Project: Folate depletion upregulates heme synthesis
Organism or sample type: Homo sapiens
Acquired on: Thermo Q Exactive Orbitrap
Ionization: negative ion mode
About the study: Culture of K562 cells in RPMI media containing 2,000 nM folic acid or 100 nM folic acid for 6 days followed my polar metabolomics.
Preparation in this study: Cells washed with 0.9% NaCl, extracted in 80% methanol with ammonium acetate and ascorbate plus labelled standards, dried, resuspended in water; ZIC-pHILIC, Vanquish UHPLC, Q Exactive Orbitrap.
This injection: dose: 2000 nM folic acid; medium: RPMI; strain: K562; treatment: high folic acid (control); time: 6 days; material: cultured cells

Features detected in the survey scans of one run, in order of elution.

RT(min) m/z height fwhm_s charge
6.75 151.999 3.5e5 15 -
6.75 340.067 3.3e5 10 1
6.75 373.054 2.5e5 10 -
6.75 346.041 2.0e5 12 -
6.75 88.004 1.8e5 22 -
6.75 360.057 1.6e5 27 -
6.75 235.121 1.3e5 44 -
6.75 113.024 1.3e5 15 -
6.75 276.072 1.1e5 6 -
6.75 324.036 1.1e5 12 -
6.75 272.049 1.1e5 6 -
6.75 419.020 1.0e5 6 -
6.75 229.035 9.3e4 6 -
6.75 404.084 9.0e4 6 -
6.75 112.040 8.9e4 15 -
6.75 319.030 8.1e4 6 -
6.75 339.200 8.1e4 6 -
6.76 259.130 9.8e4 11 -
6.78 228.051 2.5e5 15 -
6.78 240.015 2.4e5 10 -
6.78 141.007 1.9e5 11 -
6.78 155.046 1.9e5 11 -
6.78 243.062 1.2e5 21 -
6.82 247.009 2.1e5 10 -
6.82 173.026 2.0e5 9 -
6.82 317.051 1.7e5 15 -
6.82 270.030 1.4e5 11 -
6.82 117.019 1.3e5 15 -
6.82 223.046 1.2e5 18 -
6.82 348.057 1.1e5 15 -
6.82 329.099 1.0e5 10 -
6.82 230.067 9.2e4 11 -
6.82 227.067 9.0e4 11 -
6.85 315.036 6.3e5 19 1
6.85 171.041 2.7e5 35 -
6.85 131.035 2.7e5 22 -
6.85 120.012 1.2e5 13 -
6.85 257.066 1.2e5 42 -
6.85 271.057 1.1e5 14 -
6.85 161.045 1.0e5 15 -
6.85 820.574 9.8e4 30 -
6.85 291.053 8.7e4 10 -
6.85 168.082 8.6e4 37 -
6.87 343.078 1.5e5 17 1
6.89 271.026 6.0e5 11 1
6.89 72.993 3.6e5 11 -
6.89 157.025 2.4e5 13 -
6.89 245.011 1.8e5 7 -
6.89 255.062 1.7e5 13 -
6.89 113.036 1.6e5 13 -
6.89 101.005 1.5e5 11 -
6.89 204.051 8.8e4 15 -
6.89 225.040 8.7e4 34 -
6.89 232.046 8.6e4 10 -
6.93 287.041 8.4e5 14 -
6.93 184.036 6.3e5 13 1
6.93 162.041 3.9e5 13 -
6.93 320.062 2.9e5 57 1
6.93 147.030 2.3e5 24 -
6.93 153.019 2.2e5 13 -
6.93 189.040 1.8e5 17 -
6.93 234.025 1.7e5 12 -
6.93 242.030 1.7e5 20 -
6.93 288.036 1.1e5 15 -
6.93 179.010 1.0e5 13 -
6.93 394.051 9.5e4 12 -
6.93 270.062 9.3e4 23 -
6.96 213.051 1.9e5 24 -
6.96 218.047 1.6e5 13 -
6.96 206.018 1.6e5 13 -
6.96 363.057 1.2e5 28 -
6.96 226.036 9.6e4 40 -
6.96 113.055 8.8e4 9 -
6.96 209.020 8.6e4 15 -
7.00 122.085 3.4e5 15 -
7.00 417.067 3.1e5 21 1
7.00 168.030 2.6e5 24 -
7.00 96.009 2.5e5 30 -
7.00 373.089 1.9e5 17 1
7.00 241.046 1.6e5 12 -
7.00 329.062 1.5e5 17 1
7.00 329.051 1.2e5 14 -
7.00 192.033 1.1e5 20 -
7.00 288.044 1.1e5 14 -
7.00 170.046 9.9e4 22 -
7.00 285.025 9.3e4 23 -
7.00 275.021 8.6e4 12 -
7.02 382.042 3.8e5 23 1
7.03 134.046 3.7e5 15 -
7.03 270.073 2.9e5 15 1
7.03 313.020 2.6e5 20 -
7.03 190.517 9.9e4 15 -
7.03 334.058 9.9e4 12 -
7.03 341.051 8.7e4 9 -
7.03 179.994 8.1e4 22 -
7.05 385.041 1.3e5 10 1
7.05 413.036 9.9e4 17 -
7.07 221.066 1.9e5 16 -
7.07 374.073 1.5e5 20 1
7.07 173.057 1.5e5 13 -
